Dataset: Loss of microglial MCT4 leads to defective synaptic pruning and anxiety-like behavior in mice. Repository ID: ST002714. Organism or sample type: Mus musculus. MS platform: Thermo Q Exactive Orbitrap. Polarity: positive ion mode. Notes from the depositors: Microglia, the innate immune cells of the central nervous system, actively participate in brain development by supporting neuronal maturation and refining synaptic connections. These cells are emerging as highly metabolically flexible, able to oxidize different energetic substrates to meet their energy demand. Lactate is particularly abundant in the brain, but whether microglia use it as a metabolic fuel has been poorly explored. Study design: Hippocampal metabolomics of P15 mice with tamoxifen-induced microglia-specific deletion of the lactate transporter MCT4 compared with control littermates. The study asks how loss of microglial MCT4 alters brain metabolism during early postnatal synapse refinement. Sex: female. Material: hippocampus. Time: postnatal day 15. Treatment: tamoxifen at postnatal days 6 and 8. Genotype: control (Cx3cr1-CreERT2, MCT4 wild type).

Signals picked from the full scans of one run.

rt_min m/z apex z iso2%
1.74 168.920 4.6e4 - -
1.74 232.961 4.4e4 - -
1.74 651.185 1.6e5 - -
1.74 857.472 9.5e4 - -
1.74 167.107 7.3e4 - -
1.74 651.385 6.7e4 - -
1.75 520.333 1.6e5 - -
1.75 779.521 1.5e5 - -
1.75 779.702 8.2e4 - -
1.75 115.075 8.1e4 - -
1.75 112.519 8.0e4 - -
1.75 857.574 7.4e4 - -
1.75 779.612 6.9e4 - -
1.75 132.048 5.1e4 - -
1.75 88.509 4.4e5 - -
1.75 90.009 3.8e5 - -
1.75 190.090 2.4e5 - -
1.75 155.987 2.4e5 - -
1.75 110.025 2.3e5 - -
1.75 174.999 1.7e5 - -
1.75 838.283 1.1e5 3 -
1.75 89.008 9.8e4 - -
1.75 838.786 8.5e4 - -
1.75 164.144 8.4e4 - -
1.75 99.081 8.1e4 - -
1.75 73.532 7.0e4 - -
1.75 124.039 6.8e4 - -
1.75 174.128 6.8e4 - -
1.75 119.037 6.2e4 - -
1.75 169.006 5.4e4 - -
1.76 163.133 4.6e5 1 -
1.76 200.996 4.0e5 - -
1.76 158.986 3.6e5 - -
1.76 113.071 3.3e5 - -
1.76 185.115 3.2e5 - -
1.76 140.986 3.1e5 - -
1.76 102.533 2.7e5 - -
1.76 181.988 2.4e5 - -
1.76 212.012 2.2e5 - -
1.76 159.084 2.2e5 - -
1.76 122.097 1.8e5 - -
1.76 124.087 1.7e5 - -
1.76 838.452 1.6e5 - -
1.76 90.007 1.6e5 - -
1.76 178.991 1.2e5 - -
1.76 119.026 1.1e5 - -
1.76 213.147 9.2e4 - -
1.76 222.017 7.7e4 - -
1.76 84.081 7.0e4 - -
1.76 226.012 6.9e4 - -
1.76 94.065 6.7e4 - -
1.76 135.992 6.6e4 - -
1.76 165.091 6.5e4 - -
1.76 201.991 6.1e4 - -
1.76 77.043 5.5e4 - -
1.76 184.990 5.4e4 - -
1.76 97.040 5.3e4 - -
1.76 127.023 5.1e4 - -
1.76 119.014 4.8e4 - -
1.76 318.887 4.4e4 - -
1.76 208.040 5.5e5 1 -
1.76 328.915 4.7e5 - -
1.76 153.994 4.7e5 - -
1.76 213.983 4.1e5 - -
1.76 97.969 2.5e5 - -
1.76 143.011 1.3e5 - -
1.76 180.100 1.2e5 - -
1.76 215.125 1.1e5 - -
1.76 355.876 1.1e5 - -
1.76 125.071 9.6e4 - -
1.76 158.118 9.3e4 - -
1.76 179.014 8.7e4 - -
1.76 714.560 8.4e4 - -
1.76 160.984 7.7e4 - -
1.76 150.996 7.2e4 - -
1.76 223.094 7.0e4 - -
1.76 199.181 6.2e4 - -
1.76 76.076 5.8e4 - -
1.76 227.128 5.2e4 - -
1.76 97.065 5.1e4 - -
1.76 211.133 4.7e4 - -
1.77 68.993 4.7e5 - -
1.77 183.986 1.2e5 - -
1.77 149.024 1.0e5 - -
1.77 142.123 6.4e4 - -
1.77 143.981 5.6e4 - -
1.77 234.170 4.4e4 - -
1.78 113.017 2.1e5 - -
1.78 91.006 1.8e5 - -
1.78 170.118 1.5e5 - -
1.78 188.128 1.4e5 - -
1.78 304.212 1.1e5 - -
1.78 112.520 9.4e4 - -
1.78 251.125 6.3e4 - -
1.78 103.956 6.0e4 - -
1.78 119.523 5.6e4 - -
1.78 167.982 5.6e4 - -
1.78 99.514 4.1e4 - -
1.78 123.049 4.8e5 - -
1.78 109.524 3.8e5 - -
